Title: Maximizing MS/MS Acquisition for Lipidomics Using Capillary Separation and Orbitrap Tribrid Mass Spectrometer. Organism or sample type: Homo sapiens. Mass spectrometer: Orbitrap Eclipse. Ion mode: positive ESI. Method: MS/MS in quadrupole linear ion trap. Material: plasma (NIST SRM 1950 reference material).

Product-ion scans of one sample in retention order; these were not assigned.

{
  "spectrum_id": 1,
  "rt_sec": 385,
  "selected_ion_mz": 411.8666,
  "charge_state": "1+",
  "ms2": [[90.927, 100], [150.012, 34], [159.836, 26], [184.112, 54], [217.024, 31], [218.014, 61], [225.774, 99], [275.878, 88], [297.784, 27], [315.920, 27]]
}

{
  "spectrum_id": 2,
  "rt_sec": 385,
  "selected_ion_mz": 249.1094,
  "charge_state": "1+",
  "ms2": [[56.983, 32], [106.052, 37], [118.103, 56], [119.048, 34], [161.080, 92], [189.199, 28], [191.057, 100], [193.028, 88], [220.908, 44], [231.035, 34]]
}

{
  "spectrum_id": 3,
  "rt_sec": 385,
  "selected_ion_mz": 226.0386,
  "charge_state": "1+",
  "ms2": [[54.928, 50], [62.885, 4], [68.980, 4], [79.044, 6], [81.041, 21], [95.018, 3], [105.029, 100], [117.008, 8], [147.068, 7], [209.054, 5]]
}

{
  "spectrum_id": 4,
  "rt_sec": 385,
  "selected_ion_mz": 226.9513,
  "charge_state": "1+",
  "ms2": [[54.894, 46], [55.935, 20], [59.988, 8], [83.043, 23], [84.097, 34], [86.914, 10], [90.961, 100], [91.952, 46], [128.150, 11], [200.179, 18]]
}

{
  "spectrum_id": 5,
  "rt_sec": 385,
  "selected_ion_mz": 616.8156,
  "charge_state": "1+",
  "ms2": [[90.979, 18], [158.981, 30], [208.918, 20], [216.964, 96], [218.895, 100], [226.877, 89], [276.991, 19], [344.836, 44], [352.922, 20], [354.925, 24]]
}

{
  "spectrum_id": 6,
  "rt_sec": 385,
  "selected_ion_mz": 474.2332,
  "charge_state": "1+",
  "ms2": [[81.036, 4], [102.115, 11], [123.117, 33], [134.073, 5], [159.010, 18], [176.059, 8], [202.926, 6], [216.160, 100], [242.225, 4], [260.119, 71]]
}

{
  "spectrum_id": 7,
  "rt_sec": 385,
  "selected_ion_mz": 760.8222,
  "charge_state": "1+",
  "ms2": [[80.937, 6], [90.960, 7], [158.891, 13], [216.966, 62], [226.909, 100], [294.881, 7], [352.909, 44], [362.862, 10], [420.696, 10], [421.070, 20]]
}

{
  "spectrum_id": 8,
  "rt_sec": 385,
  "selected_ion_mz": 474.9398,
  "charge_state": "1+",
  "ms2": [[91.027, 19], [135.016, 100], [158.930, 25], [203.014, 13], [226.945, 25], [240.903, 12], [270.899, 73], [280.956, 14], [339.047, 14], [360.853, 11]]
}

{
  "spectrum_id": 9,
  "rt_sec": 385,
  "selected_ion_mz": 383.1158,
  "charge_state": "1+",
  "ms2": [[80.992, 12], [126.073, 7], [134.941, 19], [203.024, 100], [216.214, 6], [242.031, 23], [246.964, 14], [314.955, 9], [322.970, 7], [383.113, 41]]
}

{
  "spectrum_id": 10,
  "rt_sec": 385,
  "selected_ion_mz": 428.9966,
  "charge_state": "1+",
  "ms2": [[91.020, 34], [98.992, 62], [104.952, 72], [167.005, 25], [172.929, 33], [240.907, 100], [248.988, 33], [292.893, 65], [308.917, 26], [358.903, 87]]
}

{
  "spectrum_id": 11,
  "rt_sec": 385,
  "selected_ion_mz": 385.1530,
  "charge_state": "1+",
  "ms2": [[80.903, 47], [123.014, 38], [135.040, 89], [143.072, 44], [223.197, 42], [224.986, 52], [227.027, 100], [250.903, 53], [255.094, 36], [270.955, 41]]
}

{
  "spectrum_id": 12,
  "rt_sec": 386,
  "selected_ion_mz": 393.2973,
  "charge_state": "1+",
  "ms2": [[80.994, 27], [102.096, 59], [123.081, 89], [143.158, 100], [188.917, 21], [200.130, 33], [202.062, 52], [210.125, 24], [215.141, 26], [346.016, 36]]
}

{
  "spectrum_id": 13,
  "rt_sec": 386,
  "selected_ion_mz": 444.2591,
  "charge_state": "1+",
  "ms2": [[56.963, 7], [86.076, 10], [123.069, 7], [139.125, 17], [185.144, 24], [203.114, 100], [216.237, 7], [222.127, 6], [230.169, 8], [238.989, 7]]
}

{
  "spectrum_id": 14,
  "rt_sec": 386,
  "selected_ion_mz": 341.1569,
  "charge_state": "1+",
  "ms2": [[73.005, 97], [80.972, 19], [91.083, 100], [99.111, 64], [146.935, 16], [204.936, 26], [209.069, 19], [244.880, 14], [272.884, 35], [325.014, 33]]
}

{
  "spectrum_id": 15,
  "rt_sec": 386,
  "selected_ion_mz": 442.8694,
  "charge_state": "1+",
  "ms2": [[90.985, 69], [148.974, 23], [158.869, 34], [166.953, 22], [170.959, 50], [190.944, 33], [221.077, 68], [239.046, 100], [249.020, 67], [299.052, 21]]
}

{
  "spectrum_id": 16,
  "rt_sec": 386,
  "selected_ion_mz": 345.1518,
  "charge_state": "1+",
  "ms2": [[80.926, 44], [82.925, 32], [90.993, 36], [102.124, 15], [123.119, 14], [140.957, 10], [188.837, 9], [204.097, 40], [222.049, 100], [287.027, 10]]
}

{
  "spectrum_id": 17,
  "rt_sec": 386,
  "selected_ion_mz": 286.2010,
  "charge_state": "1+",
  "ms2": [[56.960, 44], [80.933, 40], [84.951, 47], [86.099, 100], [102.061, 28], [112.104, 26], [123.120, 39], [149.987, 45], [225.968, 39], [243.936, 45]]
}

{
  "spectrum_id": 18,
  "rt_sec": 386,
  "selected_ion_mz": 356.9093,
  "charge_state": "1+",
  "ms2": [[80.957, 29], [90.999, 95], [123.156, 32], [143.033, 57], [158.955, 21], [202.165, 26], [216.124, 56], [220.933, 100], [250.156, 27], [288.928, 31]]
}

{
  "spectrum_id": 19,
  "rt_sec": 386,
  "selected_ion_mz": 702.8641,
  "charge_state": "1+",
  "ms2": [[90.967, 8], [159.002, 19], [216.923, 4], [227.060, 100], [294.866, 9], [304.784, 3], [362.974, 17], [380.926, 3], [430.770, 7], [431.217, 4]]
}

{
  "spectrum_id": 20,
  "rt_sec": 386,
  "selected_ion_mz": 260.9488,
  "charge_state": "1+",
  "ms2": [[62.908, 6], [80.876, 76], [82.879, 9], [120.056, 11], [135.050, 100], [149.122, 5], [158.958, 6], [202.791, 6], [215.040, 6], [243.016, 12]]
}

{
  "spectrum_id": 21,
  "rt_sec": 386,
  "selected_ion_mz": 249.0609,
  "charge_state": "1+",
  "ms2": [[56.941, 53], [58.927, 31], [106.057, 31], [118.053, 86], [119.056, 26], [161.076, 97], [189.007, 46], [191.099, 97], [193.097, 100], [220.950, 83]]
}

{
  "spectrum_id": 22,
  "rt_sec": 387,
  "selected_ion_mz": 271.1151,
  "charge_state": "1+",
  "ms2": [[80.952, 7], [90.932, 6], [104.990, 40], [117.015, 9], [123.034, 7], [135.031, 100], [142.094, 5], [202.968, 9], [220.916, 8], [242.867, 7]]
}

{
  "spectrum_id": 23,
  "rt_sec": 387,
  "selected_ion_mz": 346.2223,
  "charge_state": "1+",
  "ms2": [[80.975, 31], [90.937, 42], [102.069, 100], [103.066, 35], [123.134, 28], [142.923, 24], [224.134, 48], [246.065, 33], [247.151, 51], [278.954, 21]]
}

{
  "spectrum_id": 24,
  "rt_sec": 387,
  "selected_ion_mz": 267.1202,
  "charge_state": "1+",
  "ms2": [[57.017, 16], [80.964, 100], [84.898, 17], [88.892, 15], [133.047, 15], [140.822, 23], [148.994, 17], [179.085, 17], [209.008, 23], [225.014, 19]]
}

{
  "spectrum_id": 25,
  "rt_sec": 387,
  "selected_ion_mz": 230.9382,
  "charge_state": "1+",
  "ms2": [[56.936, 12], [69.069, 15], [101.018, 12], [105.037, 100], [121.164, 12], [157.164, 14], [160.893, 18], [162.831, 55], [171.056, 15], [213.041, 39]]
}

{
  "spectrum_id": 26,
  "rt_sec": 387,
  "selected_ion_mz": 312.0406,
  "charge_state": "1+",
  "ms2": [[90.978, 20], [107.890, 8], [176.008, 100], [221.113, 30], [222.021, 23], [224.984, 8], [225.849, 9], [239.105, 9], [240.048, 36], [264.214, 34]]
}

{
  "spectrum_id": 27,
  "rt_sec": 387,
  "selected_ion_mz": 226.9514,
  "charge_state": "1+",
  "ms2": [[54.976, 9], [69.019, 15], [80.952, 6], [88.034, 12], [90.978, 11], [92.968, 6], [100.096, 100], [114.040, 11], [115.002, 7], [150.960, 6]]
}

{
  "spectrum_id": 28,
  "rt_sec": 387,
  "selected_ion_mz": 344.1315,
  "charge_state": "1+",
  "ms2": [[80.992, 11], [86.035, 8], [102.056, 5], [123.140, 14], [144.136, 19], [158.969, 5], [164.000, 9], [202.079, 9], [203.062, 100], [220.140, 9]]
}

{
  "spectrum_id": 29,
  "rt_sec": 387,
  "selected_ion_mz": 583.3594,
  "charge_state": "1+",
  "ms2": [[90.960, 7], [123.154, 33], [158.895, 7], [168.111, 12], [202.080, 7], [216.104, 81], [298.163, 20], [369.219, 100], [395.195, 8], [476.320, 7]]
}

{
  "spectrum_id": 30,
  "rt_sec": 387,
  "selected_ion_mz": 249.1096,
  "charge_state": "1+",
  "ms2": [[57.946, 62], [81.020, 74], [84.099, 87], [99.092, 87], [102.050, 45], [114.960, 30], [144.999, 100], [158.992, 37], [202.064, 94], [232.184, 28]]
}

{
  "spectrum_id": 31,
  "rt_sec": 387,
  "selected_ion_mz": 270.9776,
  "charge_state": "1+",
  "ms2": [[80.959, 8], [82.971, 6], [90.955, 6], [104.939, 40], [117.046, 7], [123.094, 8], [134.978, 100], [203.044, 9], [220.938, 9], [243.020, 7]]
}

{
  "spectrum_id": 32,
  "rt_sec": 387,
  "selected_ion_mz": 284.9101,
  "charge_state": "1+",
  "ms2": [[62.962, 4], [80.909, 100], [90.969, 35], [99.080, 4], [123.086, 4], [142.057, 3], [148.958, 16], [159.025, 6], [216.940, 6], [269.028, 7]]
}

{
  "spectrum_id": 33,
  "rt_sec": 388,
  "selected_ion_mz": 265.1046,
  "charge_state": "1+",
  "ms2": [[80.876, 100], [98.985, 28], [102.119, 39], [123.111, 18], [128.883, 43], [144.956, 43], [158.971, 37], [202.101, 17], [205.003, 17], [223.055, 18]]
}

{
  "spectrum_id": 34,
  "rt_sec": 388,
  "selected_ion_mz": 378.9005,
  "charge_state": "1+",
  "ms2": [[80.952, 100], [90.964, 41], [106.912, 74], [135.055, 53], [143.046, 71], [174.967, 69], [202.182, 63], [216.215, 67], [242.908, 88], [310.942, 73]]
}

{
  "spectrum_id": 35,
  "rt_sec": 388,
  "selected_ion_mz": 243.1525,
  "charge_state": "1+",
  "ms2": [[57.010, 17], [61.984, 14], [81.016, 22], [85.041, 13], [102.112, 100], [123.120, 38], [143.050, 27], [144.994, 11], [193.198, 15], [202.086, 28]]
}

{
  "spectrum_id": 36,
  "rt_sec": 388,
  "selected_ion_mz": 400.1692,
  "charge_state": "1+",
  "ms2": [[80.980, 11], [123.133, 13], [143.082, 13], [202.195, 13], [221.077, 100], [258.839, 23], [259.146, 14], [269.104, 30], [295.024, 9], [352.178, 68]]
}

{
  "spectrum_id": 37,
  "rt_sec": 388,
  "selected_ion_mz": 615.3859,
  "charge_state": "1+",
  "ms2": [[100.039, 8], [123.099, 24], [158.050, 6], [158.961, 7], [200.143, 23], [216.078, 100], [229.231, 7], [314.262, 12], [371.352, 7], [401.303, 76]]
}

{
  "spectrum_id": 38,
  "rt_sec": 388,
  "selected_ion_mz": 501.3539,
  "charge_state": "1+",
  "ms2": [[102.089, 100], [123.093, 15], [142.045, 18], [142.956, 14], [184.156, 24], [200.174, 77], [257.209, 71], [356.341, 22], [401.302, 36], [471.406, 30]]
}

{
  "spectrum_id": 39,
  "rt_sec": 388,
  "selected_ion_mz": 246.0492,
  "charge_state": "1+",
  "ms2": [[73.007, 27], [84.021, 40], [98.976, 43], [100.982, 41], [102.045, 100], [115.069, 41], [145.036, 27], [146.117, 24], [189.033, 33], [204.115, 31]]
}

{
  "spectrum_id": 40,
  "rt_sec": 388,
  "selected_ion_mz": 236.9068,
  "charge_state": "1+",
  "ms2": [[58.935, 38], [91.028, 100], [137.108, 23], [159.059, 23], [163.003, 25], [176.911, 29], [181.044, 21], [191.099, 37], [219.184, 36], [219.948, 31]]
}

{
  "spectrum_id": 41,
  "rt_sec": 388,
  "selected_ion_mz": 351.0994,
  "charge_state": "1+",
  "ms2": [[80.943, 76], [105.014, 100], [123.155, 38], [184.140, 39], [202.048, 48], [224.808, 48], [230.943, 62], [242.855, 67], [282.775, 45], [333.106, 39]]
}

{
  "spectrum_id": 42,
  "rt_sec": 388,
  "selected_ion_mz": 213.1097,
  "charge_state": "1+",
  "ms2": [[55.013, 19], [56.967, 21], [68.942, 30], [82.970, 23], [99.070, 17], [104.025, 12], [131.052, 100], [147.038, 41], [149.146, 20], [157.121, 13]]
}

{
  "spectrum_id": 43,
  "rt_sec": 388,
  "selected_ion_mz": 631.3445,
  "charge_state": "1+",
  "ms2": [[158.123, 9], [202.116, 20], [216.096, 56], [256.187, 9], [314.116, 10], [371.221, 22], [416.106, 10], [417.249, 13], [442.228, 18], [631.353, 100]]
}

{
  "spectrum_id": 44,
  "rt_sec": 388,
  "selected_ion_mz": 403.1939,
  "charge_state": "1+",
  "ms2": [[80.896, 37], [99.133, 56], [148.961, 28], [171.088, 25], [222.075, 51], [224.966, 62], [226.067, 100], [239.031, 27], [240.085, 62], [296.099, 68]]
}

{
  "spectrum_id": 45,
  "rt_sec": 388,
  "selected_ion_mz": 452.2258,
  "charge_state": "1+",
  "ms2": [[80.923, 4], [84.006, 8], [123.127, 10], [248.053, 17], [298.168, 100], [311.044, 4], [315.914, 8], [393.991, 3], [423.814, 3], [434.090, 3]]
}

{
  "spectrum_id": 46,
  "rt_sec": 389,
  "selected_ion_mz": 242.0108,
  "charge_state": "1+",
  "ms2": [[86.029, 67], [100.990, 14], [114.078, 18], [126.083, 53], [157.966, 100], [159.949, 31], [168.048, 17], [175.952, 34], [214.018, 16], [215.989, 84]]
}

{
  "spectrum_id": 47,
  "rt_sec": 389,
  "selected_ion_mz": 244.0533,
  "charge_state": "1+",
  "ms2": [[54.931, 60], [83.104, 79], [84.947, 83], [87.045, 45], [102.138, 35], [102.994, 38], [104.051, 33], [144.096, 100], [159.943, 46], [164.013, 41]]
}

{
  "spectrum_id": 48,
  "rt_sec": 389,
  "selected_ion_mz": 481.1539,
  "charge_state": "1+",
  "ms2": [[80.930, 38], [82.901, 35], [90.981, 58], [158.978, 44], [208.916, 34], [216.906, 86], [218.998, 100], [226.997, 46], [230.890, 27], [276.909, 31]]
}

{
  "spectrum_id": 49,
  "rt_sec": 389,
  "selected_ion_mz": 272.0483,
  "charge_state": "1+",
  "ms2": [[58.037, 100], [80.995, 20], [83.984, 11], [102.098, 7], [115.038, 16], [123.087, 61], [135.970, 9], [140.055, 15], [163.984, 9], [202.051, 6]]
}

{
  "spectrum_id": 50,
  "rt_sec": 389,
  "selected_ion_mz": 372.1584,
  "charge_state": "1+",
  "ms2": [[91.041, 100], [134.972, 58], [159.005, 27], [176.143, 94], [177.094, 94], [216.014, 20], [236.762, 23], [304.760, 25], [305.180, 24], [357.049, 28]]
}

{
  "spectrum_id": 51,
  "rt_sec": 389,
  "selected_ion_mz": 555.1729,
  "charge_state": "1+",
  "ms2": [[216.899, 91], [226.907, 53], [230.880, 96], [240.848, 100], [282.959, 51], [298.154, 60], [298.974, 76], [350.831, 51], [366.918, 55], [418.949, 43]]
}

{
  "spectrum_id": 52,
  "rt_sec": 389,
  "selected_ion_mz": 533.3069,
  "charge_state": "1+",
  "ms2": [[102.129, 100], [148.946, 32], [184.082, 21], [216.851, 19], [221.126, 60], [225.067, 66], [226.878, 26], [239.096, 80], [299.034, 36], [486.244, 21]]
}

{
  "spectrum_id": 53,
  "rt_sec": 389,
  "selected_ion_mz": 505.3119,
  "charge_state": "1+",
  "ms2": [[74.040, 68], [123.073, 44], [156.058, 32], [184.205, 51], [301.079, 50], [329.082, 42], [405.241, 100], [437.052, 33], [458.400, 42], [467.407, 39]]
}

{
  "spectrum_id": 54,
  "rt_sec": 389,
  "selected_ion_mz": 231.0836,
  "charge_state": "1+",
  "ms2": [[65.000, 100], [80.957, 59], [82.953, 19], [86.081, 17], [104.928, 100], [114.884, 13], [133.095, 16], [157.117, 14], [162.871, 49], [213.087, 21]]
}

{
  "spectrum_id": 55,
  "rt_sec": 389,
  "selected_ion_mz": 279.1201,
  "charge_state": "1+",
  "ms2": [[56.981, 12], [58.916, 3], [60.927, 3], [80.958, 26], [83.023, 6], [86.985, 3], [90.925, 11], [142.949, 9], [148.973, 100], [220.927, 8]]
}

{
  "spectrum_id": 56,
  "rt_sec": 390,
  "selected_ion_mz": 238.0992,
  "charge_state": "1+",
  "ms2": [[70.991, 28], [72.035, 27], [122.006, 41], [130.982, 40], [138.955, 73], [163.887, 27], [165.989, 48], [167.082, 100], [182.114, 26], [221.084, 21]]
}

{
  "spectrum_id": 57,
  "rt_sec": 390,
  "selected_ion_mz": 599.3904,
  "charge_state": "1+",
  "ms2": [[102.115, 18], [123.119, 8], [166.184, 4], [184.137, 31], [216.121, 39], [298.157, 39], [302.220, 8], [385.280, 22], [499.383, 12], [599.387, 100]]
}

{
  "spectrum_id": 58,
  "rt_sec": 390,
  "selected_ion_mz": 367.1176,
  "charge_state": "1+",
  "ms2": [[80.925, 13], [84.939, 16], [90.911, 13], [105.028, 24], [162.966, 10], [226.040, 55], [231.005, 14], [240.920, 11], [243.942, 100], [248.983, 12]]
}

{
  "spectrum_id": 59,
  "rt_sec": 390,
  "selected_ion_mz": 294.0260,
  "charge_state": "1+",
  "ms2": [[81.008, 37], [84.045, 17], [123.149, 40], [145.032, 24], [152.837, 19], [164.123, 100], [175.975, 24], [201.994, 49], [202.987, 22], [226.011, 54]]
}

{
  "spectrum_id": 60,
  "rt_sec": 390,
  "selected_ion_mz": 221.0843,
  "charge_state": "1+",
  "ms2": [[73.034, 35], [74.990, 16], [91.068, 44], [93.097, 18], [95.084, 6], [148.957, 100], [163.081, 7], [177.037, 8], [205.088, 30], [209.103, 8]]
}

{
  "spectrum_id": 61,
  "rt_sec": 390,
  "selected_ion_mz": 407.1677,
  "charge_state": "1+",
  "ms2": [[90.907, 9], [102.103, 8], [135.051, 100], [193.137, 7], [203.131, 23], [270.794, 20], [271.145, 10], [288.993, 8], [292.880, 10], [339.017, 11]]
}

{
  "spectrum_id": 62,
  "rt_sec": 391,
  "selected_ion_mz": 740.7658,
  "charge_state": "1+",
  "ms2": [[159.039, 15], [206.755, 13], [216.965, 100], [227.024, 33], [274.798, 16], [332.756, 16], [342.874, 24], [352.819, 18], [400.822, 30], [410.889, 41]]
}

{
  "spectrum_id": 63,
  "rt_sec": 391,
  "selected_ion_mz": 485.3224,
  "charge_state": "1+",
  "ms2": [[84.091, 3], [102.048, 72], [123.117, 7], [128.121, 4], [184.116, 100], [202.095, 6], [285.143, 2], [302.224, 27], [345.172, 5], [385.253, 24]]
}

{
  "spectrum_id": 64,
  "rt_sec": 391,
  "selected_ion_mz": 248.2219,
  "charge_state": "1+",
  "ms2": [[56.962, 10], [88.034, 11], [88.955, 4], [106.142, 100], [159.966, 6], [164.025, 5], [191.021, 5], [202.040, 4], [204.055, 10], [222.043, 10]]
}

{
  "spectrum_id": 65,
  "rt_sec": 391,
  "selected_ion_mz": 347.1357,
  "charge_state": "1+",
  "ms2": [[80.987, 54], [82.958, 21], [90.998, 39], [102.096, 40], [103.111, 17], [142.987, 15], [223.981, 24], [247.118, 31], [278.934, 19], [347.138, 100]]
}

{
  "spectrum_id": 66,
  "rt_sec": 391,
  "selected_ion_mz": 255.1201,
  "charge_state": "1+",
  "ms2": [[56.994, 29], [80.952, 100], [83.032, 15], [99.026, 17], [123.079, 22], [129.059, 18], [135.024, 26], [158.996, 16], [215.024, 15], [227.001, 14]]
}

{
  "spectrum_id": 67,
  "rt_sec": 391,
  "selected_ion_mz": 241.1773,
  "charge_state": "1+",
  "ms2": [[56.960, 6], [68.973, 5], [71.059, 5], [90.969, 27], [100.133, 10], [104.990, 100], [142.081, 5], [157.001, 6], [197.029, 4], [222.975, 19]]
}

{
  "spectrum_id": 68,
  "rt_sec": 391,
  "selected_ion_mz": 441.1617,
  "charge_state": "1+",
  "ms2": [[80.919, 26], [91.004, 48], [99.030, 100], [102.099, 57], [134.948, 25], [140.041, 28], [158.955, 29], [184.037, 30], [304.733, 22], [352.076, 48]]
}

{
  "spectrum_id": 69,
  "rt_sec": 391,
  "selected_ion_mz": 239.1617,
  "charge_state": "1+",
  "ms2": [[73.021, 32], [81.061, 9], [89.068, 18], [91.020, 62], [97.068, 7], [104.998, 14], [109.040, 9], [164.980, 7], [166.954, 9], [221.097, 100]]
}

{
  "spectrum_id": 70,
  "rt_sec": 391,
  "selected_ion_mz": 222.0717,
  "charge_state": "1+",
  "ms2": [[73.037, 19], [74.012, 11], [80.926, 2], [91.077, 21], [92.009, 11], [100.113, 3], [166.016, 7], [174.093, 4], [201.940, 3], [204.079, 100]]
}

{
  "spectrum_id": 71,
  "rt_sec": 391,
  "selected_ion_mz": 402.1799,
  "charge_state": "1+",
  "ms2": [[91.028, 30], [98.977, 100], [148.970, 37], [222.040, 34], [224.960, 72], [226.037, 78], [239.122, 44], [240.051, 57], [266.931, 38], [296.154, 73]]
}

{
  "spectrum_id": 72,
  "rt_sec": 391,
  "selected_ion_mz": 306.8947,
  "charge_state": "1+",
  "ms2": [[80.935, 15], [90.961, 100], [121.077, 10], [164.135, 17], [165.072, 9], [171.028, 51], [191.102, 16], [249.038, 40], [264.837, 9], [289.166, 8]]
}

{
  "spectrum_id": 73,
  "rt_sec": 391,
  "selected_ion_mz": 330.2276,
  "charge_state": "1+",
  "ms2": [[86.103, 82], [87.963, 20], [90.992, 22], [102.087, 29], [123.042, 51], [168.198, 13], [193.910, 14], [206.027, 18], [230.195, 28], [330.231, 100]]
}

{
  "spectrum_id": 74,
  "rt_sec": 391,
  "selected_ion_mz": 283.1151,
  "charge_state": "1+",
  "ms2": [[54.982, 11], [88.078, 43], [142.073, 100]]
}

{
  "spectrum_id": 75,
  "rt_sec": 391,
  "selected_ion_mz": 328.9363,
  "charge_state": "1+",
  "ms2": [[80.899, 48], [99.031, 61], [123.078, 18], [134.998, 100], [162.898, 16], [183.025, 16], [203.042, 72], [242.790, 18], [255.092, 25], [270.869, 54]]
}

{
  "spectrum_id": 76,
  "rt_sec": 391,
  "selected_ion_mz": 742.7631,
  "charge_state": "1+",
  "ms2": [[158.840, 24], [216.848, 100], [218.895, 41], [226.931, 40], [266.737, 15], [276.909, 16], [344.658, 20], [352.787, 16], [402.844, 44], [412.855, 32]]
}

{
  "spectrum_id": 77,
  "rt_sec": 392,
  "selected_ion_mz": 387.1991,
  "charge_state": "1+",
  "ms2": [[80.925, 46], [123.065, 44], [134.934, 86], [143.053, 58], [191.030, 45], [193.084, 38], [224.992, 62], [227.023, 100], [241.110, 42], [255.102, 40]]
}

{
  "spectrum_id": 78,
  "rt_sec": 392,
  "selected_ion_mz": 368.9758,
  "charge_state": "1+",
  "ms2": [[90.933, 20], [96.954, 13], [104.979, 29], [148.987, 94], [167.062, 84], [232.920, 25], [281.062, 22], [298.972, 100], [300.999, 18], [327.100, 33]]
}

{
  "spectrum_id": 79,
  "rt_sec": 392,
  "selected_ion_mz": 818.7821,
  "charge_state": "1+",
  "ms2": [[158.840, 14], [216.876, 100], [227.022, 76], [284.962, 16], [342.681, 31], [352.719, 34], [353.074, 14], [410.888, 44], [421.019, 16], [478.887, 21]]
}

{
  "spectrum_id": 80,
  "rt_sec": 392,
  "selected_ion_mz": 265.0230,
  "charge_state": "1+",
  "ms2": [[80.901, 100], [98.945, 21], [102.115, 27], [123.122, 21], [128.902, 28], [145.022, 42], [158.928, 26], [184.200, 17], [201.973, 19], [223.009, 21]]
}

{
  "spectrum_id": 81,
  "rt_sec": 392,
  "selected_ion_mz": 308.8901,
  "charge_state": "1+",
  "ms2": [[58.998, 22], [80.907, 9], [90.960, 42], [105.007, 100], [134.984, 13], [172.924, 25], [190.970, 11], [240.885, 43], [248.951, 12], [250.940, 11]]
}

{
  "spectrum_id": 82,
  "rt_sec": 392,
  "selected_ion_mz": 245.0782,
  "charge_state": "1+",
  "ms2": [[64.925, 13], [84.111, 25], [99.095, 10], [102.113, 12], [126.019, 13], [145.018, 32], [202.061, 9], [203.979, 18], [227.044, 9], [245.076, 100]]
}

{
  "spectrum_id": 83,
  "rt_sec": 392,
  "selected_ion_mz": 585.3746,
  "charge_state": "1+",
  "ms2": [[102.103, 97], [184.144, 80], [202.088, 98], [216.109, 21], [284.184, 100], [302.211, 17], [385.187, 73], [402.270, 27], [467.397, 18], [485.248, 37]]
}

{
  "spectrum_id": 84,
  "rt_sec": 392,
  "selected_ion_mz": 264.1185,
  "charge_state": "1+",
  "ms2": [[57.964, 10], [102.017, 5], [123.152, 4], [144.120, 7], [202.140, 5], [204.121, 42], [221.068, 7], [222.057, 100], [246.036, 9], [246.994, 5]]
}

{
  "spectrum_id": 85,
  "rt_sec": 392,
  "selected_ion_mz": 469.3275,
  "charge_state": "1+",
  "ms2": [[86.119, 7], [102.132, 100], [123.084, 17], [128.097, 8], [168.163, 31], [184.124, 17], [286.235, 7], [329.235, 9], [369.207, 24], [410.293, 6]]
}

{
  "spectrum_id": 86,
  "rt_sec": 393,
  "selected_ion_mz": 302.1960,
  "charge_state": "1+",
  "ms2": [[80.904, 18], [90.986, 22], [98.934, 24], [102.102, 100], [103.074, 44], [167.000, 20], [177.006, 25], [203.009, 23], [234.954, 39], [242.902, 19]]
}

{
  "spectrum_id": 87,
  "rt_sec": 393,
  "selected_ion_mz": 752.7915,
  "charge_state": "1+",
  "ms2": [[216.932, 82], [218.941, 96], [226.910, 100], [276.944, 22], [344.900, 57], [352.865, 23], [354.878, 35], [366.936, 17], [412.803, 34], [422.880, 21]]
}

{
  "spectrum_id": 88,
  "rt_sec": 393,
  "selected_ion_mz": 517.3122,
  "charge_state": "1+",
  "ms2": [[102.110, 100], [123.116, 19], [200.195, 46], [220.988, 25], [225.068, 30], [239.045, 21], [257.127, 29], [302.226, 37], [384.239, 17], [449.405, 78]]
}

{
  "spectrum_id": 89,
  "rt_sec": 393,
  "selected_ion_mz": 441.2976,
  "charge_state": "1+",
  "ms2": [[80.932, 22], [99.027, 100], [102.094, 78], [123.165, 17], [184.093, 31], [202.056, 8], [302.091, 8], [315.146, 22], [341.325, 26], [352.085, 35]]
}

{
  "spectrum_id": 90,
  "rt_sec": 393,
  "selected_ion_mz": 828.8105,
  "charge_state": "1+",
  "ms2": [[158.856, 12], [216.945, 61], [226.986, 100], [284.917, 10], [352.872, 82], [362.866, 29], [420.784, 29], [430.834, 18], [488.760, 11], [520.921, 9]]
}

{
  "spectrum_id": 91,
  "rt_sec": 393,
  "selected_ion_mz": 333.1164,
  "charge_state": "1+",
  "ms2": [[81.022, 100], [90.943, 20], [128.954, 21], [134.942, 37], [148.956, 11], [196.973, 26], [208.994, 11], [216.150, 12], [264.969, 14], [272.916, 11]]
}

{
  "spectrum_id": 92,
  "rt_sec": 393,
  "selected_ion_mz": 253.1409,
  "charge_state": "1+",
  "ms2": [[56.956, 71], [81.030, 69], [98.996, 100], [123.041, 80], [135.021, 100], [141.096, 80], [184.921, 92], [195.170, 51], [197.174, 79], [213.087, 46]]
}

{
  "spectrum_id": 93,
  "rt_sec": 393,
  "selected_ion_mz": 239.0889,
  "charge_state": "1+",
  "ms2": [[90.989, 58], [98.904, 45], [116.998, 35], [131.039, 25], [140.979, 27], [156.046, 61], [157.997, 31], [169.063, 30], [214.026, 27], [222.076, 100]]
}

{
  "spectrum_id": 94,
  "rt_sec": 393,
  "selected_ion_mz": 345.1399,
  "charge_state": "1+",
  "ms2": [[80.918, 49], [82.898, 35], [90.962, 35], [102.076, 19], [123.077, 18], [140.968, 15], [204.046, 40], [218.921, 13], [222.112, 100], [287.008, 10]]
}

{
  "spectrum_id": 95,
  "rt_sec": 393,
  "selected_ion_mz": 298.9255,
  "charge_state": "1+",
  "ms2": [[81.001, 60], [82.987, 17], [90.955, 26], [105.037, 100], [162.924, 30], [213.005, 12], [230.982, 22], [240.983, 38], [281.046, 52], [282.962, 15]]
}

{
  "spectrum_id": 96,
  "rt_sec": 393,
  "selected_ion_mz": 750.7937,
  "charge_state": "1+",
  "ms2": [[90.933, 10], [158.889, 10], [216.967, 100], [226.944, 80], [285.056, 12], [342.831, 36], [352.861, 47], [410.857, 39], [420.720, 15], [478.849, 11]]
}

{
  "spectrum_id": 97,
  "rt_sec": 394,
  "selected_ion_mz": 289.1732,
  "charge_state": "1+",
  "ms2": [[80.979, 6], [87.954, 6], [90.935, 100], [105.045, 7], [148.036, 47], [162.994, 4], [166.034, 31], [220.944, 18], [229.069, 4], [271.128, 6]]
}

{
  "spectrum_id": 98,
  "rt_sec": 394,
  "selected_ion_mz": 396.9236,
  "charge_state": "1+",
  "ms2": [[64.904, 8], [80.916, 21], [82.978, 8], [90.884, 8], [134.994, 100], [203.065, 23], [261.132, 9], [270.961, 22], [282.856, 8], [329.033, 20]]
}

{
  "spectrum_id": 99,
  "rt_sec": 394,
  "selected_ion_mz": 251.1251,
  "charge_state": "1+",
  "ms2": [[56.928, 14], [59.004, 100], [81.021, 7], [95.074, 13], [98.987, 25], [120.151, 11], [134.989, 22], [149.064, 26], [190.926, 17], [233.047, 13]]
}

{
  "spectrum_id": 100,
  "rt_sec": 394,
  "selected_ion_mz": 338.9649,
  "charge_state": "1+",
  "ms2": [[81.014, 18], [82.961, 20], [91.022, 38], [105.012, 33], [135.032, 100], [172.962, 31], [203.046, 70], [220.860, 13], [242.968, 22], [270.948, 47]]
}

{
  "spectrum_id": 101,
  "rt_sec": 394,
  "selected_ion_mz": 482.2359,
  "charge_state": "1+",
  "ms2": [[80.898, 9], [84.060, 9], [101.967, 7], [166.116, 17], [184.143, 43], [210.082, 31], [298.234, 54], [328.162, 17], [382.164, 8], [482.239, 100]]
}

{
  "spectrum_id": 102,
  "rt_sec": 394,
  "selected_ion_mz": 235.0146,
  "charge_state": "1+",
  "ms2": [[56.974, 97], [68.970, 6], [80.998, 12], [86.112, 17], [95.104, 9], [102.056, 20], [123.032, 21], [177.068, 8], [179.096, 100], [217.088, 7]]
}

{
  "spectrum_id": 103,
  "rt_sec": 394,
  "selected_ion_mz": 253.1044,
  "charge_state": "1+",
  "ms2": [[56.992, 54], [81.011, 54], [99.011, 87], [109.110, 49], [123.072, 71], [135.019, 89], [141.033, 90], [179.099, 45], [184.960, 57], [197.128, 100]]
}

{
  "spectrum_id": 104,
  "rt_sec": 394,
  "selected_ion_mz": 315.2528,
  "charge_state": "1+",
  "ms2": [[81.078, 28], [102.039, 100], [123.108, 60], [135.035, 25], [143.074, 19], [145.044, 16], [193.167, 42], [202.111, 43], [203.089, 20], [246.097, 44]]
}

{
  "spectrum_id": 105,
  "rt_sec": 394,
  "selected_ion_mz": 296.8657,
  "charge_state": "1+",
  "ms2": [[73.033, 23], [80.935, 41], [90.949, 63], [93.018, 17], [161.015, 50], [170.919, 22], [225.019, 31], [226.987, 100], [228.945, 25], [283.178, 13]]
}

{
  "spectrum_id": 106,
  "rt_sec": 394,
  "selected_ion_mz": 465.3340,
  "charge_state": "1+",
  "ms2": [[80.942, 42], [90.964, 41], [123.084, 49], [217.076, 40], [329.020, 76], [329.333, 100], [343.034, 37], [361.764, 40], [362.120, 56], [431.947, 36]]
}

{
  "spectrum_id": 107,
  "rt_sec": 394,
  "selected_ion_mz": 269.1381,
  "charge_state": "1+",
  "ms2": [[80.931, 9], [83.002, 5], [90.941, 5], [104.990, 40], [117.033, 8], [123.116, 6], [134.972, 100], [203.086, 9], [220.894, 5], [242.964, 6]]
}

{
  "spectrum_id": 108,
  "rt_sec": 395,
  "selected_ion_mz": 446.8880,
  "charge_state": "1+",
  "ms2": [[72.967, 28], [90.991, 46], [106.907, 51], [135.051, 89], [158.959, 25], [175.031, 77], [242.869, 100], [310.944, 86], [328.925, 29], [361.062, 79]]
}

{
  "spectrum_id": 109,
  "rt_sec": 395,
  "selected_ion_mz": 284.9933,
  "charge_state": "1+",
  "ms2": [[80.907, 100], [84.087, 4], [90.867, 34], [99.108, 3], [143.065, 4], [144.103, 5], [148.979, 12], [159.016, 6], [217.007, 4], [268.988, 4]]
}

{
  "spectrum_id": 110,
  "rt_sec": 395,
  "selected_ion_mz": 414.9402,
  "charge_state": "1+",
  "ms2": [[80.977, 58], [82.938, 36], [91.014, 100], [142.954, 25], [158.917, 37], [218.916, 39], [220.978, 82], [226.895, 23], [278.844, 52], [288.997, 42]]
}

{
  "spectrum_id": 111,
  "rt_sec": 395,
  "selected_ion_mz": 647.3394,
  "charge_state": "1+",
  "ms2": [[91.062, 8], [158.957, 7], [175.994, 14], [202.180, 21], [216.074, 100], [242.188, 8], [298.205, 10], [386.170, 11], [416.110, 7], [433.253, 81]]
}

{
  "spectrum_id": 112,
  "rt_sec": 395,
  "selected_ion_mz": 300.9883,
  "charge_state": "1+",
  "ms2": [[81.057, 29], [86.104, 100], [102.100, 38], [105.049, 65], [124.097, 29], [143.074, 29], [202.081, 27], [216.100, 51], [242.063, 71], [242.969, 32]]
}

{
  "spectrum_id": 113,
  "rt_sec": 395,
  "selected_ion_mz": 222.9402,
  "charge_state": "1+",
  "ms2": [[73.016, 40], [74.963, 15], [81.000, 6], [91.039, 32], [92.015, 7], [93.052, 18], [148.914, 100], [177.112, 10], [205.042, 26], [208.971, 12]]
}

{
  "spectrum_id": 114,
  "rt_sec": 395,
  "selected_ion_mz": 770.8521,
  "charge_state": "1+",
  "ms2": [[90.979, 8], [158.850, 29], [226.949, 100], [294.935, 12], [312.945, 7], [362.954, 20], [430.914, 13], [440.876, 5], [498.780, 6], [566.874, 5]]
}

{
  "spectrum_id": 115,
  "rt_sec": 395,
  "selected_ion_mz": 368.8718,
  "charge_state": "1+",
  "ms2": [[91.037, 15], [96.894, 15], [104.933, 32], [149.002, 95], [166.989, 86], [232.961, 31], [281.037, 27], [299.034, 100], [300.730, 17], [327.022, 17]]
}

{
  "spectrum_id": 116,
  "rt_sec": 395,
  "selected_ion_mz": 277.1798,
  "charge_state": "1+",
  "ms2": [[58.025, 86], [84.063, 44], [115.031, 49], [123.033, 68], [141.913, 52], [171.137, 54], [202.102, 65], [209.987, 100], [215.948, 55], [236.117, 88]]
}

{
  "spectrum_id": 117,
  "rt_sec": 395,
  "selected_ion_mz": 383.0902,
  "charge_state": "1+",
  "ms2": [[80.929, 12], [126.162, 7], [135.010, 20], [188.878, 7], [203.080, 100], [215.960, 9], [242.014, 23], [247.009, 11], [315.058, 12], [342.846, 9]]
}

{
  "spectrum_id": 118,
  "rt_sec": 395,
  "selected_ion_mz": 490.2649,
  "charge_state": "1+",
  "ms2": [[80.901, 14], [90.905, 13], [102.026, 66], [123.034, 21], [145.018, 12], [149.954, 10], [176.144, 10], [184.036, 10], [246.170, 100], [390.151, 25]]
}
